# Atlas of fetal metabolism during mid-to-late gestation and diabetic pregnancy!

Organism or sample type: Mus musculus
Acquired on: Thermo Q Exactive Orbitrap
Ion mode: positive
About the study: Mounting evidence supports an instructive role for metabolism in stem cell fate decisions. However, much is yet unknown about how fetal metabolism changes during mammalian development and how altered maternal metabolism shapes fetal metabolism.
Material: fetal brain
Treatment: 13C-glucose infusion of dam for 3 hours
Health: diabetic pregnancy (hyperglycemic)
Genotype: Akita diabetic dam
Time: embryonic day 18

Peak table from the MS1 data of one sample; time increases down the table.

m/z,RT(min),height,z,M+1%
271.226,12.83,6.4e3,-,-
138.066,12.83,6.3e3,-,-
164.067,12.89,1.6e5,1,5
203.006,12.89,3.1e4,-,-
391.960,12.89,1.1e4,-,-
124.004,12.89,7.5e3,-,-
106.972,12.89,7.3e3,-,-
260.010,12.89,7.0e3,-,-
183.101,12.89,6.8e3,-,-
330.202,12.89,6.4e3,-,-
332.053,12.89,6.2e3,-,-
205.004,12.89,5.7e3,-,-
291.068,12.95,1.8e4,-,-
252.163,12.95,1.5e4,-,-
242.999,12.95,1.1e4,-,-
322.910,12.95,9.8e3,-,-
330.072,12.95,9.4e3,-,-
158.922,12.95,8.5e3,-,-
313.983,12.95,8.3e3,-,-
318.938,12.95,8.0e3,-,-
313.000,12.95,7.0e3,-,-
240.170,12.95,6.4e3,-,-
149.060,12.95,6.3e3,-,-
272.258,12.95,5.3e3,-,-
356.005,12.95,5.2e3,-,-
244.933,13.00,7.5e3,-,-
166.064,13.06,2.4e4,-,-
275.090,13.06,2.1e4,-,-
211.117,13.06,2.1e4,-,-
189.064,13.06,1.7e4,-,-
189.105,13.06,1.4e4,-,-
400.222,13.06,9.1e3,-,-
336.914,13.06,8.2e3,-,-
252.130,13.06,6.0e3,-,-
127.075,13.06,6.0e3,-,-
200.201,13.06,5.8e3,-,-
110.072,13.06,5.7e3,-,-
122.006,13.12,4.4e4,-,-
190.132,13.12,3.1e4,-,-
144.113,13.12,2.0e4,-,-
220.925,13.12,2.0e4,-,-
217.950,13.12,1.9e4,-,-
274.056,13.12,1.8e4,-,-
180.062,13.12,1.2e4,-,-
400.886,13.12,1.0e4,-,-
239.932,13.12,9.5e3,-,-
198.943,13.12,9.2e3,-,-
177.993,13.12,9.1e3,-,-
222.921,13.12,8.7e3,-,-
143.048,13.12,6.6e3,-,-
136.946,13.12,5.9e3,-,-
151.086,13.12,5.6e3,-,-
127.112,13.12,5.0e3,-,-
159.102,13.12,4.9e3,-,-
288.195,13.12,4.8e3,-,-
242.907,13.12,4.6e3,-,-
142.948,13.18,6.2e4,-,-
212.086,13.18,4.5e4,-,-
189.203,13.18,1.9e4,-,-
189.127,13.18,1.5e4,-,-
201.973,13.18,1.5e4,-,-
197.009,13.18,1.4e4,-,-
223.954,13.18,1.4e4,-,-
215.016,13.18,6.6e3,-,-
195.005,13.18,5.4e3,-,-
451.119,13.24,3.4e4,-,-
473.101,13.24,1.4e4,-,-
396.915,13.24,1.0e4,-,-
621.194,13.24,8.9e3,-,-
137.984,13.29,4.5e4,-,-
163.033,13.29,1.8e4,-,-
129.127,13.29,4.8e3,-,-
155.143,13.29,4.7e3,-,-
225.020,13.29,4.5e3,-,-
154.086,13.35,4.9e3,-,-
121.973,13.35,4.5e3,-,-
122.970,13.35,4.2e3,-,-
118.091,13.42,3.7e3,-,-
223.986,13.47,6.2e3,-,-
220.919,13.47,4.7e3,-,-
203.053,13.53,1.2e4,-,-
142.052,13.53,6.0e3,-,-
202.918,13.53,4.7e3,-,-
216.159,13.53,4.1e3,-,-
212.179,13.59,3.4e4,1,12
179.027,13.59,8.8e3,-,-
104.043,13.59,6.0e3,-,-
104.082,13.59,6.0e3,-,-
290.905,13.59,4.9e3,-,-
252.049,13.59,4.8e3,-,-
212.105,13.65,3.7e4,-,-
195.974,13.65,7.5e3,-,-
220.177,13.65,4.9e3,-,-
250.180,13.65,4.6e3,-,-
232.190,13.65,4.1e3,-,-
212.138,13.71,1.6e4,-,-
201.112,13.71,7.0e3,-,-
123.007,13.71,6.7e3,-,-
270.181,13.71,5.6e3,-,-
284.988,13.71,5.5e3,-,-
220.132,13.71,5.1e3,-,-
190.957,13.71,4.9e3,-,-
335.157,13.71,4.0e3,-,-
320.928,13.77,6.2e3,-,-
303.902,13.77,4.5e3,-,-
206.139,13.77,4.3e3,-,-
274.959,13.82,6.9e4,-,-
262.888,13.82,6.8e4,-,-
279.914,13.82,4.0e4,-,-
284.870,13.82,3.8e4,-,-
360.906,13.82,1.0e4,-,-
306.852,13.82,9.8e3,-,-
325.896,13.82,9.1e3,-,-
469.020,13.82,7.4e3,-,-
344.928,13.82,6.2e3,-,-
366.910,13.82,5.5e3,-,-
278.861,13.82,5.4e3,-,-
300.843,13.89,6.8e3,-,-
274.176,13.89,4.9e3,-,-
710.077,13.94,7.6e3,-,-
129.066,13.94,5.1e3,-,-
171.120,14.00,4.2e3,-,-
240.170,14.00,3.9e3,-,-
337.898,14.06,1.3e5,-,-
354.925,14.06,8.9e4,-,-
342.854,14.06,3.5e4,-,-
359.880,14.06,3.3e4,-,-
364.836,14.06,2.7e4,-,-
400.896,14.06,1.1e4,-,-
386.817,14.06,9.1e3,-,-
405.850,14.06,8.4e3,-,-
621.444,14.06,7.4e3,-,-
416.871,14.06,5.8e3,-,-
177.086,14.06,4.5e3,-,-
212.061,14.12,4.4e4,-,-
212.069,14.12,9.5e3,-,-
118.073,14.12,5.8e3,-,-
274.273,14.12,4.9e3,-,-
211.169,14.12,4.1e3,-,-
192.160,14.18,4.5e3,-,-
277.094,14.24,8.4e3,-,-
709.791,14.24,6.3e3,-,-
621.318,14.24,5.7e3,-,-
112.051,14.24,5.2e3,-,-
284.294,14.24,4.6e3,-,-
331.002,14.30,4.4e3,-,-
193.095,14.35,5.8e4,-,-
261.120,14.35,3.2e4,-,-
101.060,14.35,5.1e3,-,-
216.159,14.35,4.9e3,-,-
340.028,14.35,4.8e3,-,-
152.070,14.35,4.7e3,-,-
309.094,14.35,3.8e3,-,-
113.096,14.41,4.4e3,-,-
104.082,14.47,5.4e3,-,-
103.087,14.47,4.8e3,-,-
116.107,14.47,4.4e3,-,-
194.098,14.53,5.0e3,-,-
155.143,14.53,4.5e3,-,-
212.063,14.59,4.4e4,-,-
434.891,14.59,2.1e4,-,-
375.937,14.59,2.0e4,-,-
370.981,14.59,1.4e4,-,-
417.865,14.59,9.1e3,-,-
497.887,14.59,7.5e3,-,-
104.059,14.59,5.9e3,-,-
347.981,14.59,4.8e3,-,-
212.985,14.59,4.0e3,-,-
352.937,14.59,3.9e3,-,-
232.118,14.59,3.9e3,-,-
315.149,14.59,3.7e3,-,-
280.983,14.65,1.0e4,-,-
439.847,14.65,5.6e3,-,-
308.999,14.65,4.0e3,-,-
257.967,14.71,7.9e3,-,-
403.937,14.77,7.0e3,-,-
419.914,14.77,6.0e3,-,-
286.201,14.77,5.2e3,-,-
100.025,14.77,4.9e3,-,-
215.157,14.77,4.0e3,-,-
275.978,14.82,7.2e3,-,-
188.092,14.82,5.0e3,-,-
330.201,14.82,4.6e3,-,-
243.137,14.82,4.2e3,-,-
161.081,14.82,4.1e3,-,-
346.981,14.88,2.8e4,-,-
116.002,14.88,6.0e3,-,-
545.998,14.88,5.9e3,-,-
232.190,14.95,4.7e3,-,-
212.136,15.00,1.4e4,-,-
284.988,15.00,4.3e3,-,-
212.130,15.06,4.0e4,-,-
250.180,15.06,4.5e3,-,-
111.081,15.06,3.9e3,-,-
274.993,15.12,2.6e4,-,-
378.900,15.12,1.7e4,-,-
373.944,15.12,1.3e4,-,-
212.116,15.12,1.2e4,-,-
212.051,15.12,1.1e4,-,-
221.017,15.12,1.1e4,-,-
